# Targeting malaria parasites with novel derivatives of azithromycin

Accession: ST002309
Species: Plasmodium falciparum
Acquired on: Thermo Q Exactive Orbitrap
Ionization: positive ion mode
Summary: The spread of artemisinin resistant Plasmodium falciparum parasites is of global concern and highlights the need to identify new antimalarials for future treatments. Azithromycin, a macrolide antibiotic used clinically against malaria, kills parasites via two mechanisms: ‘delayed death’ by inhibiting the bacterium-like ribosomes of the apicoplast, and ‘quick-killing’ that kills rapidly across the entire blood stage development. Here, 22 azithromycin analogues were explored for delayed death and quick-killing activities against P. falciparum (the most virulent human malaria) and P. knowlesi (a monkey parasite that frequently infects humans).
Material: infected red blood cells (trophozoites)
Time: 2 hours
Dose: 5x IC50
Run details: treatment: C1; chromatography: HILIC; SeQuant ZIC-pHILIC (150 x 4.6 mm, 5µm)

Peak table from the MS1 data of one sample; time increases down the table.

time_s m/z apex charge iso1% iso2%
541 622.356 4.2e4 - - -
542 957.785 1.1e5 - - -
542 294.207 4.3e4 - - -
542 215.094 3.7e4 - - -
542 1017.434 2.5e4 - - -
542 644.340 2.4e4 - - -
543 367.281 6.0e4 - - -
543 499.827 4.2e4 - - -
543 142.111 4.1e4 - - -
543 172.133 3.8e4 - - -
543 217.068 3.8e4 - - -
543 1200.713 3.4e4 - - -
543 633.348 3.4e4 - - -
543 508.847 7.4e4 - - -
543 801.815 6.6e4 - - -
543 218.139 4.1e4 - - -
543 114.055 3.9e4 - - -
543 1053.256 3.6e4 - - -
543 1024.764 3.5e4 - - -
544 906.775 7.9e4 - - -
544 340.334 7.0e4 - - -
544 466.844 6.6e4 - - -
544 969.275 4.1e4 - - -
544 790.822 3.7e4 - - -
544 313.143 3.5e4 - - -
544 958.786 3.3e4 - - -
544 212.062 3.0e4 - - -
544 1256.046 2.8e4 - - -
545 831.812 1.7e5 - - -
545 486.868 1.2e5 - - -
545 136.062 1.1e5 - - -
545 822.792 7.9e4 - - -
545 462.349 7.8e4 - - -
545 537.874 7.6e4 - - -
545 227.139 3.7e4 - - -
545 340.193 3.7e4 - - -
545 418.202 3.2e4 - - -
545 302.677 3.1e4 - - -
546 1010.768 1.4e5 - - -
546 190.107 4.8e4 - - -
